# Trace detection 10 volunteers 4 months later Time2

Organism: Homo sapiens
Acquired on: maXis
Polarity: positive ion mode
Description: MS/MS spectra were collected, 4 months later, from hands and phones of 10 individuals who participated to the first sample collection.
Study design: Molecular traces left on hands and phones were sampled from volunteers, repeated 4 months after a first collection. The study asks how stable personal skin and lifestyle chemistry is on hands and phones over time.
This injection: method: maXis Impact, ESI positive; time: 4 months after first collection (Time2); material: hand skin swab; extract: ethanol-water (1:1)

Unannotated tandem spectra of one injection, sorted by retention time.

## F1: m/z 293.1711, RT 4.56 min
97.1015 (60), 107.0849 (76), 108.0778 (60), 117.0629 (55), 123.0437 (84), 123.0787 (92), 129.1017 (51), 143.1046 (57), 149.0942 (57), 151.1116 (83), 155.1025 (63), 167.1327 (54), 177.0845 (60), 183.1017 (64), 190.1211 (69), 194.0904 (67), 195.1010 (84), 197.0154 (67), 217.1312 (64), 225.1065 (55), 227.0516 (71), 227.1242 (54), 231.1847 (67), 249.1347 (53), 252.1690 (100), 253.0990 (75), 261.1310 (72), 263.1288 (52), 271.1075 (55), 272.0127 (55), 275.1960 (52), 277.1837 (75), 277.2169 (52), 284.1103 (64), 286.6973 (81), 291.1491 (64)

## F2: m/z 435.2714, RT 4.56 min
89.0675 (10), 95.0862 (8), 99.0429 (8), 99.0766 (8), 117.0715 (8), 143.0951 (8), 145.0372 (8), 171.1028 (10), 191.1040 (13), 201.1432 (9), 203.0984 (8), 209.0809 (11), 214.8060 (11), 221.1142 (7), 225.9284 (11), 231.1030 (8), 233.0677 (8), 233.1892 (8), 241.1362 (9), 247.1721 (8), 277.0645 (10), 278.1389 (9), 287.1929 (9), 292.9994 (8), 310.1575 (8), 313.1122 (9), 316.1481 (9), 317.1751 (8), 391.1653 (9), 399.2403 (8), 414.3362 (8), 415.2307 (27), 419.2572 (17), 433.2441 (22), 433.2768 (20), 435.2735 (100)

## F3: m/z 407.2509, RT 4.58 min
121.0391 (27), 123.0793 (25), 123.1125 (22), 125.0968 (18), 137.0631 (25), 139.0506 (37), 139.0742 (19), 155.1050 (22), 155.1447 (23), 163.1278 (21), 183.1367 (24), 189.0059 (20), 191.0828 (22), 195.0983 (27), 207.1459 (19), 217.1474 (21), 231.0546 (21), 237.1262 (20), 240.1237 (31), 251.1241 (21), 261.1440 (21), 283.1165 (27), 323.2293 (25), 342.1140 (24), 357.1210 (19), 371.1568 (22), 387.2871 (23), 389.2400 (21), 390.1741 (23), 391.1536 (21), 397.6672 (21), 398.1873 (29), 405.2217 (53), 405.2548 (40), 405.7485 (27), 407.2543 (100)

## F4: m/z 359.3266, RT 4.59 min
105.0700 (15), 107.0849 (13), 111.0442 (12), 113.0963 (16), 129.1424 (14), 135.1175 (15), 137.0934 (14), 160.1002 (13), 163.1507 (14), 165.0833 (14), 171.0977 (14), 183.1812 (29), 195.0834 (12), 195.1122 (13), 203.1438 (14), 226.2149 (17), 229.1122 (13), 232.0743 (14), 240.2327 (100), 241.2292 (14), 252.1532 (16), 257.2350 (12), 261.0604 (13), 263.1644 (12), 295.2146 (11), 299.1326 (12), 301.1185 (12), 301.2394 (14), 315.1228 (14), 317.1363 (15), 320.1702 (14), 323.2206 (14), 325.1967 (12), 332.9659 (15), 335.1156 (13), 351.2034 (13)

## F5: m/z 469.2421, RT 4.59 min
99.0440 (13), 100.0736 (11), 121.0367 (11), 121.0695 (11), 133.1054 (10), 144.1064 (10), 153.0669 (11), 209.1587 (12), 211.0955 (12), 212.0904 (10), 213.0799 (10), 223.1223 (12), 250.1725 (12), 261.1343 (11), 266.1495 (12), 267.1180 (11), 268.1175 (12), 278.7899 (12), 279.1008 (12), 290.0703 (11), 290.1686 (15), 291.1526 (10), 293.1665 (10), 299.0878 (10), 309.1385 (10), 325.0782 (12), 357.1210 (10), 375.2630 (11), 403.2428 (11), 429.2464 (11), 448.1113 (10), 451.2216 (11), 453.2531 (11), 467.2291 (25), 467.3032 (11), 469.2404 (100)

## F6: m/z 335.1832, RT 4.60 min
117.0543 (9), 123.1190 (13), 131.0856 (9), 151.0691 (11), 167.0734 (14), 185.0999 (13), 191.1542 (9), 196.0779 (11), 197.0349 (12), 200.9569 (10), 223.0597 (10), 225.0795 (12), 228.1113 (9), 229.0772 (10), 235.0972 (15), 241.0805 (12), 245.0770 (9), 249.0404 (10), 252.9216 (10), 255.0943 (10), 259.0767 (10), 266.1039 (9), 266.9909 (10), 277.1372 (12), 283.1698 (16), 287.0579 (12), 293.1696 (11), 304.1303 (13), 308.2256 (12), 317.1750 (10), 318.1611 (12), 319.1523 (9), 325.1390 (13), 333.1618 (11), 333.2043 (39), 335.1841 (100)

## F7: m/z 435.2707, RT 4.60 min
80.0553 (10), 99.0805 (8), 107.0848 (8), 121.0988 (7), 125.0945 (9), 145.1019 (8), 165.0550 (8), 166.0999 (8), 167.0680 (10), 171.0975 (8), 176.0953 (10), 212.9984 (7), 227.1304 (8), 228.1474 (8), 233.0706 (8), 240.2315 (9), 245.1394 (8), 249.1377 (8), 251.1302 (8), 275.0704 (8), 278.1321 (9), 280.1604 (7), 283.1296 (9), 309.1654 (7), 323.1182 (7), 330.3308 (8), 358.0956 (10), 361.2017 (9), 398.1314 (8), 398.2307 (8), 399.2560 (9), 411.6909 (7), 417.2236 (8), 427.1540 (9), 433.2534 (15), 435.2697 (100)

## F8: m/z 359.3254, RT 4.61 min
111.0378 (21), 115.0828 (21), 131.0491 (23), 137.0909 (21), 139.1140 (25), 153.0545 (21), 164.9426 (26), 185.1134 (23), 193.0852 (21), 211.0968 (25), 211.1028 (25), 219.0827 (20), 226.2143 (23), 227.0635 (20), 229.1054 (21), 234.1169 (23), 240.2293 (37), 241.2384 (48), 245.1050 (22), 247.0656 (19), 247.1219 (23), 248.1179 (20), 256.2293 (21), 258.8461 (22), 265.1296 (29), 273.1231 (19), 297.2148 (19), 319.0915 (21), 337.1006 (34), 337.2245 (20), 339.1386 (21), 343.1805 (19), 355.1128 (59), 357.1969 (20), 357.2449 (23), 359.3276 (100)

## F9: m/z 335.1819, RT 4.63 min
101.0574 (13), 112.0467 (12), 127.0722 (15), 129.0551 (20), 130.0735 (11), 135.1151 (12), 137.0583 (16), 141.1235 (20), 153.1290 (12), 166.9963 (10), 171.1366 (12), 179.1296 (14), 211.0951 (15), 216.1293 (13), 220.0913 (12), 221.0401 (12), 225.0706 (17), 227.1775 (10), 232.1782 (11), 234.1931 (12), 258.1390 (15), 277.1439 (13), 279.2318 (25), 282.1761 (15), 290.2129 (14), 299.0876 (13), 299.1873 (29), 303.1628 (16), 305.7081 (13), 317.1710 (13), 318.1611 (11), 327.1158 (20), 333.1691 (20), 333.2069 (16), 335.1836 (100)

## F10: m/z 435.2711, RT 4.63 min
91.0563 (8), 133.0961 (16), 140.0475 (6), 141.0502 (8), 159.1262 (7), 167.0683 (8), 167.1043 (7), 168.0730 (6), 173.1267 (7), 183.0073 (6), 185.0647 (6), 195.1343 (6), 204.1405 (7), 205.1142 (7), 207.0913 (6), 209.0952 (6), 221.1585 (7), 229.0441 (6), 281.1406 (7), 303.1212 (8), 319.1998 (8), 322.8964 (7), 335.1773 (7), 337.1039 (6), 344.1635 (6), 353.1527 (8), 365.2868 (7), 377.1890 (6), 378.1946 (7), 411.2105 (7), 412.0342 (7), 425.2394 (7), 429.3079 (8), 433.2457 (11), 433.7067 (9), 435.2720 (100)

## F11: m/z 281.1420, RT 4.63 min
85.1016 (74), 95.0859 (59), 111.0399 (57), 123.0417 (100), 123.0748 (63), 147.0816 (66), 148.8343 (73), 153.0939 (66), 155.1434 (73), 156.1526 (56), 164.0849 (71), 165.0729 (64), 165.0985 (56), 170.0864 (72), 172.0673 (67), 193.1543 (61), 197.0154 (69), 199.0709 (54), 209.0607 (63), 211.0772 (87), 216.9405 (55), 217.0168 (57), 222.1066 (65), 225.0915 (64), 226.0899 (61), 231.0908 (57), 237.1199 (62), 239.1077 (63), 239.1430 (54), 244.1401 (66), 251.1523 (70), 253.1369 (67), 261.1920 (56), 265.2103 (56), 269.1252 (68), 273.1856 (57)

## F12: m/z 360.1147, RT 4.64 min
111.0462 (25), 115.0881 (31), 149.0942 (26), 160.0952 (28), 160.9843 (34), 162.0770 (31), 167.0683 (29), 181.1218 (29), 184.0832 (28), 187.1173 (30), 189.1070 (28), 211.0966 (43), 212.0995 (28), 215.0890 (28), 218.1587 (27), 224.1102 (27), 240.2343 (57), 242.1447 (25), 247.1188 (25), 261.1084 (30), 264.1304 (27), 279.1487 (30), 289.1354 (32), 314.1800 (30), 315.0943 (25), 315.1367 (27), 319.0900 (33), 319.7463 (26), 323.1361 (26), 328.6654 (25), 337.0988 (100), 340.1546 (26), 344.1968 (30), 349.1957 (29), 350.6700 (28), 355.1072 (53)

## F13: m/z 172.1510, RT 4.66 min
101.0813 (11), 108.0921 (12), 112.9903 (7), 114.0930 (8), 115.0816 (12), 122.0875 (10), 123.0902 (9), 128.1071 (15), 130.0076 (10), 132.0012 (9), 140.1062 (5), 142.1194 (7), 144.0966 (8), 150.0153 (9), 153.1307 (3), 153.9519 (10), 154.1399 (9), 156.1351 (17), 166.1587 (10), 168.1348 (7), 172.1514 (100)

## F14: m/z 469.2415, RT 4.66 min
93.0650 (6), 111.0797 (6), 123.0438 (6), 125.0610 (6), 125.0947 (6), 137.1304 (8), 175.1115 (5), 189.1096 (7), 190.0714 (7), 197.1297 (7), 208.1034 (7), 209.1440 (6), 239.1190 (6), 245.1391 (14), 265.1241 (5), 279.1052 (7), 281.0903 (7), 281.1304 (6), 286.2287 (7), 287.0543 (6), 335.1406 (7), 343.2039 (7), 359.1052 (7), 359.2749 (7), 372.9066 (6), 423.3123 (8), 429.2622 (7), 433.2670 (6), 435.2021 (6), 448.1696 (6), 449.1931 (12), 450.3293 (5), 466.2523 (6), 467.1905 (6), 467.2515 (27), 469.2388 (100)

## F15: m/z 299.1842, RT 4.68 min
103.0679 (30), 107.0826 (29), 109.0626 (26), 109.1021 (66), 111.0448 (30), 113.0812 (27), 127.1101 (29), 132.9949 (37), 153.1281 (31), 156.1449 (32), 157.0764 (23), 169.1012 (26), 169.1219 (34), 171.1311 (30), 171.1494 (27), 183.0878 (32), 198.1200 (27), 209.0460 (33), 211.0911 (38), 213.0422 (28), 226.2152 (31), 239.2369 (37), 243.0277 (31), 252.1748 (31), 257.1132 (24), 261.0759 (40), 262.0962 (27), 263.0766 (35), 265.2049 (33), 266.2463 (25), 267.1596 (32), 278.1250 (27), 281.1802 (25), 289.0943 (32), 297.1457 (30), 299.1797 (100)

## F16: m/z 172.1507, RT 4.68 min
116.9701 (14), 128.1135 (19), 129.0969 (18), 131.9988 (30), 135.1170 (12), 142.1157 (13), 150.0170 (39), 153.1281 (14), 154.0975 (10), 156.1375 (22), 160.0738 (3), 172.1501 (100)

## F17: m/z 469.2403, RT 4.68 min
83.0494 (17), 106.0738 (16), 111.0754 (16), 136.0813 (16), 137.0604 (23), 162.0869 (21), 183.1040 (17), 185.1185 (18), 195.0867 (17), 203.0866 (16), 209.1467 (21), 211.1605 (18), 215.0740 (19), 231.0571 (17), 237.1165 (16), 240.2376 (16), 248.1018 (16), 252.0831 (16), 255.1066 (17), 261.0533 (16), 287.1274 (19), 294.1719 (18), 303.1623 (24), 332.1884 (16), 348.2215 (18), 349.1505 (18), 399.2514 (17), 403.7456 (21), 409.8388 (20), 439.1692 (19), 451.1641 (18), 466.2569 (22), 467.2203 (35), 467.2607 (19), 467.3211 (16), 469.2425 (100)

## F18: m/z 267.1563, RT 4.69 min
81.0680 (18), 98.9872 (15), 119.0847 (16), 121.0999 (20), 123.1188 (16), 131.0808 (13), 133.1051 (16), 143.9794 (14), 148.0872 (15), 153.0936 (18), 177.0868 (21), 182.0928 (18), 185.0481 (20), 185.1212 (17), 189.1122 (18), 199.0006 (11), 204.1374 (23), 206.1555 (16), 210.1120 (10), 213.1288 (14), 215.1820 (15), 217.1102 (21), 223.1307 (16), 223.1753 (10), 224.1724 (13), 225.1061 (13), 244.0962 (18), 246.1464 (17), 248.1331 (19), 249.1436 (11), 251.2024 (15), 251.2472 (16), 255.1225 (14), 256.1153 (19), 265.1142 (19), 267.1573 (100)

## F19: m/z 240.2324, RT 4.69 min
95.0842 (12), 99.0448 (11), 99.9699 (12), 117.0887 (11), 121.1044 (6), 130.9989 (10), 133.0869 (10), 142.1253 (8), 157.0517 (11), 158.0609 (11), 159.0583 (8), 160.0488 (12), 163.0742 (8), 163.1124 (8), 165.0831 (11), 167.0965 (14), 177.0579 (16), 177.1585 (9), 181.0737 (9), 183.1722 (9), 187.0544 (12), 195.0814 (13), 197.0711 (15), 197.1913 (6), 198.8521 (4), 199.0205 (7), 199.0598 (3), 201.0189 (10), 208.1035 (17), 217.1163 (11), 223.1607 (8), 240.2314 (100)

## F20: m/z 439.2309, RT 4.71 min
101.0582 (11), 129.0631 (10), 131.0855 (10), 143.1021 (10), 151.0372 (10), 157.1065 (15), 167.1145 (9), 171.1001 (9), 179.1135 (11), 191.1129 (9), 209.1585 (9), 213.0796 (11), 219.0650 (13), 232.1295 (11), 234.0164 (11), 251.1226 (10), 283.0090 (10), 288.9119 (10), 294.1654 (10), 299.0462 (9), 303.2632 (12), 308.1347 (9), 309.1661 (10), 314.1587 (13), 323.1932 (10), 350.2116 (12), 371.1871 (10), 397.6628 (9), 405.2150 (10), 407.2487 (10), 420.1818 (10), 420.2511 (10), 422.2608 (12), 422.7353 (12), 437.2552 (38), 439.2292 (100)

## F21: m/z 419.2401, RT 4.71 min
147.1032 (16), 155.1105 (16), 169.0419 (16), 173.1524 (14), 191.0386 (16), 196.0722 (17), 199.1300 (17), 209.1478 (16), 211.1029 (14), 227.0544 (14), 227.1270 (39), 229.1374 (18), 233.1199 (18), 237.2253 (14), 243.0807 (15), 245.1329 (22), 246.1461 (15), 261.0987 (15), 269.1544 (16), 279.1385 (15), 299.1942 (14), 305.1654 (14), 323.1431 (14), 343.6984 (15), 349.0766 (15), 355.0623 (16), 375.2163 (14), 381.1455 (19), 383.2458 (19), 391.1414 (17), 397.0359 (16), 399.2403 (38), 400.2218 (14), 400.2462 (22), 417.2257 (30), 419.2391 (100)

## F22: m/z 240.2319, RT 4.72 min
95.0901 (10), 99.0429 (10), 105.0291 (8), 111.1176 (8), 111.8636 (5), 129.0587 (10), 148.1116 (13), 154.0509 (12), 157.0992 (13), 163.0727 (21), 174.0756 (10), 179.1430 (7), 182.0582 (12), 183.0505 (11), 183.0855 (16), 183.1783 (15), 184.1805 (10), 185.0999 (12), 193.1267 (10), 194.1043 (4), 196.0250 (11), 197.0713 (9), 198.1036 (9), 199.0684 (9), 203.1352 (9), 205.1000 (9), 207.0943 (15), 210.0807 (10), 215.0540 (5), 219.1299 (13), 221.1586 (10), 223.1698 (8), 228.1023 (14), 237.0771 (6), 240.2309 (100)

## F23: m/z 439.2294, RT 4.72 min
105.0658 (10), 111.0798 (9), 129.0971 (10), 168.1402 (10), 179.0817 (9), 186.1004 (9), 209.0464 (11), 211.0928 (15), 224.0984 (9), 226.9466 (9), 245.1337 (10), 246.1388 (9), 250.1409 (9), 263.1223 (9), 297.1805 (10), 301.0631 (9), 306.1224 (14), 309.1488 (11), 311.2309 (9), 319.2057 (11), 321.1358 (12), 325.1499 (9), 331.0583 (11), 333.2491 (8), 353.2314 (9), 361.1905 (12), 391.2204 (10), 399.2760 (13), 413.0247 (10), 416.1733 (9), 420.2392 (9), 421.3210 (10), 437.2119 (9), 437.2507 (17), 437.2794 (21), 439.2296 (100)

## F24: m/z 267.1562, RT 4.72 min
97.1094 (14), 112.0868 (15), 125.0567 (20), 135.1151 (17), 137.0910 (14), 139.0741 (10), 149.1283 (14), 151.1082 (6), 155.0703 (12), 167.1044 (3), 178.0897 (10), 181.0580 (14), 198.1428 (12), 211.0872 (17), 214.1590 (15), 215.0890 (12), 228.1204 (15), 234.0318 (16), 235.0772 (10), 243.9287 (12), 246.1250 (12), 249.1001 (16), 249.1484 (13), 251.2059 (18), 252.0710 (9), 267.1579 (100)

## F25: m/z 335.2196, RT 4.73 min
125.0945 (19), 147.0792 (20), 148.0535 (18), 151.1073 (16), 155.1421 (15), 157.9785 (18), 159.1137 (19), 159.9960 (19), 160.0615 (23), 169.0110 (20), 173.0923 (15), 185.0485 (18), 196.0222 (20), 199.1105 (24), 223.1609 (20), 231.0273 (19), 245.1394 (16), 249.0656 (17), 261.1214 (16), 269.0436 (22), 270.1449 (19), 275.1563 (17), 295.1119 (15), 298.1935 (19), 305.1552 (23), 311.0835 (18), 312.6650 (19), 319.1966 (18), 320.2199 (16), 321.0930 (16), 326.1735 (23), 330.3815 (22), 331.2177 (18), 333.1710 (19), 333.2115 (27), 335.2227 (100)

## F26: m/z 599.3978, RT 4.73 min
86.0913 (26), 99.0528 (25), 117.0558 (100), 125.0967 (29), 141.0857 (29), 143.1070 (25), 161.0677 (25), 173.0452 (28), 175.0930 (68), 175.1196 (30), 199.0908 (29), 227.1377 (29), 233.1451 (42), 251.1239 (33), 254.0180 (29), 271.2889 (39), 273.1528 (26), 281.1874 (28), 287.1760 (28), 291.1755 (26), 303.1837 (36), 313.1896 (25), 349.2203 (28), 349.2516 (30), 393.1437 (27), 407.1687 (37), 413.1986 (28), 420.2514 (31), 438.1862 (25), 451.1496 (29), 479.2103 (30), 553.0795 (28), 563.5567 (34), 586.5735 (38), 597.3112 (66), 597.3244 (42)

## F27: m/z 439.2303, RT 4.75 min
81.0718 (14), 95.0844 (12), 97.0663 (13), 123.0838 (16), 129.0565 (15), 139.0696 (12), 179.1192 (12), 190.0993 (13), 198.1178 (13), 201.1490 (13), 206.1532 (18), 223.1313 (13), 228.1326 (14), 237.0865 (12), 244.1279 (13), 249.1286 (14), 250.2230 (13), 253.0168 (12), 256.1223 (12), 273.1761 (12), 287.0481 (17), 338.0477 (13), 353.1008 (14), 369.0129 (12), 374.2345 (15), 388.7211 (14), 390.0996 (15), 399.2604 (13), 402.1447 (12), 402.6997 (13), 404.9513 (12), 417.1446 (12), 432.2039 (20), 437.2113 (20), 437.2555 (13), 439.2271 (100)

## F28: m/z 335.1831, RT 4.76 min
121.0981 (33), 135.0713 (29), 137.0608 (34), 139.1095 (36), 143.0952 (32), 157.0769 (43), 183.0964 (28), 195.0650 (30), 196.0725 (35), 201.0249 (34), 202.1552 (31), 209.0523 (32), 219.0211 (39), 221.1883 (30), 224.0002 (31), 224.0598 (34), 232.0905 (31), 233.0496 (33), 235.0978 (39), 235.1521 (41), 237.1171 (34), 239.1595 (34), 277.1790 (39), 283.1132 (33), 285.1025 (29), 291.2173 (36), 294.1367 (30), 297.1224 (30), 301.6784 (41), 305.1659 (34), 313.1969 (32), 316.2226 (31), 318.2396 (39), 327.1449 (44), 333.1547 (37), 335.1806 (100)

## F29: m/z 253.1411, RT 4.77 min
91.0563 (16), 101.0575 (12), 107.0870 (14), 150.8687 (7), 173.1133 (6), 191.1764 (9), 198.0678 (12), 201.1264 (17), 211.1201 (12), 215.1183 (4), 217.1283 (11), 218.1060 (11), 223.1312 (8), 227.0565 (13), 232.1207 (13), 235.2086 (13), 248.1306 (6), 253.1409 (100)

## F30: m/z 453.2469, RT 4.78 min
109.0732 (21), 125.0545 (24), 133.0894 (25), 163.1151 (21), 165.0910 (24), 171.1023 (24), 188.1423 (24), 207.1087 (25), 229.1226 (22), 231.1121 (23), 239.1809 (29), 245.1379 (28), 265.1366 (33), 265.1447 (24), 265.1796 (24), 293.1801 (22), 310.0805 (24), 353.2054 (37), 364.2039 (23), 366.1549 (24), 367.1266 (22), 368.1722 (23), 369.1887 (24), 379.1244 (22), 381.1849 (22), 388.1523 (28), 398.1555 (28), 430.6908 (26), 431.1452 (22), 432.1211 (24), 433.2782 (34), 438.2073 (23), 450.2456 (23), 451.1414 (43), 451.2698 (78), 453.2502 (100)
